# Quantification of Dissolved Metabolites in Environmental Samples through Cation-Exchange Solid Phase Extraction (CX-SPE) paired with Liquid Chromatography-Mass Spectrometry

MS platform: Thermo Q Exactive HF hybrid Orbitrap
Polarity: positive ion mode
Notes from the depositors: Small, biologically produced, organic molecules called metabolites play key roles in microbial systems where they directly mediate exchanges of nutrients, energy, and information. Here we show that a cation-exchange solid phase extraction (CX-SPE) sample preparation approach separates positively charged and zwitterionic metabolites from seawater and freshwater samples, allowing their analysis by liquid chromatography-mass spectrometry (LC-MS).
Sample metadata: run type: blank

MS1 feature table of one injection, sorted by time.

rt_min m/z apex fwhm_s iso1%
10.38 120.066 8.0e4 20 -
10.38 231.044 3.1e4 26 -
10.38 121.076 1.9e4 18 -
10.38 353.207 1.9e4 37 -
10.38 245.942 1.5e4 6 -
10.40 133.063 3.1e4 21 -
10.40 464.993 2.8e4 66 -
10.40 397.974 1.6e4 8 -
10.41 235.100 7.1e4 13 -
10.41 223.960 5.3e4 9 -
10.41 435.048 2.5e4 9 -
10.41 316.015 1.8e4 11 -
10.41 93.034 1.8e4 174 -
10.41 360.150 1.7e4 29 -
10.41 82.049 1.6e4 11 -
10.41 222.113 1.5e4 8 -
10.45 106.053 4.8e4 11 -
10.46 302.305 1.9e4 7 -
10.48 205.068 2.4e4 19 -
10.48 97.065 2.0e4 55 -
10.48 134.081 1.8e4 12 -
10.48 100.040 1.8e4 24 -
10.48 178.986 1.6e4 73 -
10.49 114.103 1.4e5 5 -
10.49 103.087 1.3e5 4 -
10.49 99.092 1.1e5 4 -
10.49 102.067 1.1e5 4 -
10.49 130.098 1.0e5 4 -
10.49 154.098 8.6e4 4 -
10.49 137.082 6.6e4 6 -
10.49 142.098 6.1e4 11 -
10.49 153.114 6.1e4 11 -
10.49 117.103 5.9e4 4 -
10.49 168.113 5.9e4 9 -
10.49 167.093 5.0e4 3 -
10.49 139.098 4.2e4 11 -
10.49 181.109 3.8e4 22 -
10.49 175.098 2.8e4 46 -
10.49 182.129 2.6e4 24 -
10.49 185.140 2.4e4 15 -
10.49 68.050 2.2e4 35 -
10.49 159.113 2.1e4 31 -
10.49 108.056 2.0e4 37 -
10.49 368.601 2.0e4 12 -
10.49 130.061 1.9e4 14 -
10.49 164.118 1.9e4 12 -
10.49 110.080 1.8e4 12 -
10.49 227.758 1.7e4 47 -
10.49 576.193 1.7e4 27 -
10.49 88.022 1.5e4 10 -
10.51 587.249 2.2e4 19 -
10.53 204.033 3.0e4 10 -
10.53 140.057 2.4e4 114 -
10.53 316.189 2.0e4 176 -
10.54 210.076 2.8e4 12 -
10.54 492.324 2.2e4 102 -
10.54 118.117 1.5e4 19 -
10.56 141.955 8.9e4 9 -
10.56 174.011 7.1e4 13 -
10.56 161.092 6.7e4 11 -
10.56 266.173 2.1e4 22 -
10.56 171.074 1.8e4 7 -
10.56 84.081 1.7e4 34 -
10.56 136.076 1.5e4 18 -
10.58 353.043 1.3e5 9 -
10.58 564.131 4.5e4 7 -
10.58 189.087 3.7e4 16 -
10.58 411.002 2.8e4 9 -
10.58 490.710 2.7e4 8 -
10.58 335.158 1.6e4 17 -
10.58 227.139 1.5e4 27 -
10.59 102.067 1.2e5 4 -
10.59 114.103 1.0e5 6 -
10.59 128.119 5.9e4 5 -
10.59 152.029 5.0e4 12 -
10.59 163.937 4.7e4 8 -
10.59 88.088 4.0e4 13 -
10.59 99.067 3.7e4 14 -
10.59 158.093 2.9e4 4 -
10.59 177.114 2.5e4 21 -
10.59 86.072 2.2e4 185 -
10.59 170.129 2.1e4 66 -
10.59 155.082 1.8e4 46 -
10.59 122.060 1.8e4 23 -
10.61 385.099 3.2e4 14 -
10.61 399.104 2.2e4 9 -
10.61 129.041 2.0e4 11 -
10.61 448.692 2.0e4 20 -
10.61 131.163 1.6e4 46 -
10.62 67.030 1.8e4 37 -
10.66 247.140 2.5e4 14 -
10.66 138.055 1.6e4 17 -
10.67 204.124 2.0e4 10 -
10.67 476.206 1.8e4 21 -
10.67 96.058 1.7e4 9 -
10.69 230.150 2.2e4 202 -
10.69 219.047 1.9e4 24 -
10.69 361.603 1.6e4 7 -
10.69 114.055 1.5e4 9 -
10.71 126.078 2.2e4 112 -
10.71 176.140 1.8e4 17 -
10.71 504.126 1.5e4 5 -
10.72 525.106 1.7e4 13 -
10.72 411.261 1.6e4 7 -
10.74 106.053 5.0e4 119 -
10.74 133.063 2.5e4 35 -
10.74 368.601 1.6e4 12 -
10.74 536.165 1.5e4 6 -
10.75 319.055 1.8e4 32 -
10.75 202.180 1.7e4 16 -
10.75 398.000 1.7e4 7 -
10.75 149.060 1.6e4 52 -
10.77 447.692 9.0e4 76 -
10.77 252.138 1.5e4 14 -
10.77 127.050 1.5e4 37 -
10.77 489.991 1.5e4 14 -
10.79 246.134 2.1e4 107 -
10.79 162.076 1.9e4 18 -
10.79 434.039 1.7e4 14 -
10.79 251.223 1.5e4 12 -
10.82 139.097 2.0e4 19 -
10.82 250.178 1.9e4 18 -
10.82 98.985 1.5e4 16 -
10.83 114.103 4.9e4 13 -
10.83 144.113 2.2e4 7 -
10.83 99.067 2.2e4 15 -
10.83 130.134 2.1e4 8 -
10.83 152.118 2.0e4 19 -
10.83 160.108 1.9e4 15 -
10.83 116.082 1.9e4 11 -
10.83 155.093 1.8e4 5 -
10.83 156.113 1.8e4 12 -
10.83 191.129 1.5e4 13 -
10.85 515.988 2.0e4 60 -
10.85 275.278 2.0e4 116 -
10.85 153.102 1.6e4 18 -
10.85 162.113 1.5e4 9 -
10.87 103.956 2.2e4 138 -
10.88 153.114 2.4e4 15 -
10.88 100.051 1.7e4 17 -
10.88 182.129 1.6e4 22 -
10.88 154.134 1.6e4 6 -
10.88 181.109 1.6e4 14 -
10.88 112.095 1.5e4 7 -
10.90 124.040 2.5e4 45 -
10.90 68.050 1.6e4 45 -
10.90 115.051 1.5e4 37 -
10.90 137.071 1.5e4 34 -
10.91 213.094 5.4e4 10 -
10.95 233.125 1.6e4 7 -
10.96 146.081 1.6e4 15 -
10.96 316.015 1.5e4 35 -
10.98 90.056 1.3e5 13 -
10.98 250.178 1.7e4 48 -
10.98 219.048 1.6e4 15 -
10.99 175.072 1.6e4 11 -
11.03 241.030 1.9e4 12 -
11.03 489.991 1.7e4 27 -
11.03 88.022 1.5e4 19 -
11.04 133.064 2.6e4 19 -
11.04 242.223 1.8e4 37 -
11.06 355.935 1.7e4 37 -
11.06 281.150 1.7e4 10 -
11.07 432.238 2.1e4 117 -
11.07 131.126 1.8e4 26 -
11.07 398.000 1.6e4 14 -
11.09 147.077 2.4e4 30 -
11.11 130.050 1.8e4 19 -
11.13 196.061 3.1e4 10 -
11.13 501.111 2.5e4 12 -
11.13 157.134 2.1e4 82 -
11.13 112.040 1.9e4 140 -
11.13 615.262 1.8e4 39 -
11.13 469.996 1.7e4 13 -
11.14 98.985 1.8e4 11 -
11.14 130.061 1.7e4 32 -
11.14 374.029 1.6e4 38 -
11.16 181.170 1.5e4 17 -
11.17 399.891 1.7e4 10 -
11.19 134.081 1.7e4 20 -
11.19 113.060 1.6e4 31 -
11.21 166.086 1.7e4 7 -
11.22 213.094 4.9e4 7 -
11.22 296.978 2.1e4 9 -
11.22 171.077 1.9e4 14 -
11.24 144.077 3.8e4 14 -
11.24 132.077 2.6e4 14 -
11.24 338.870 1.7e4 27 -
11.24 159.113 1.5e4 10 -
11.26 274.996 4.6e4 9 -
11.27 316.023 1.8e4 6 -
11.29 411.261 1.5e4 21 -
11.30 336.862 1.9e4 49 -
11.30 486.084 1.7e4 6 -
11.30 229.199 1.5e4 13 -
11.30 298.176 1.5e4 49 -
11.30 211.298 1.5e4 12 -
11.32 239.149 1.8e4 138 -
11.32 152.107 1.7e4 11 -
11.32 128.118 1.6e4 8 -
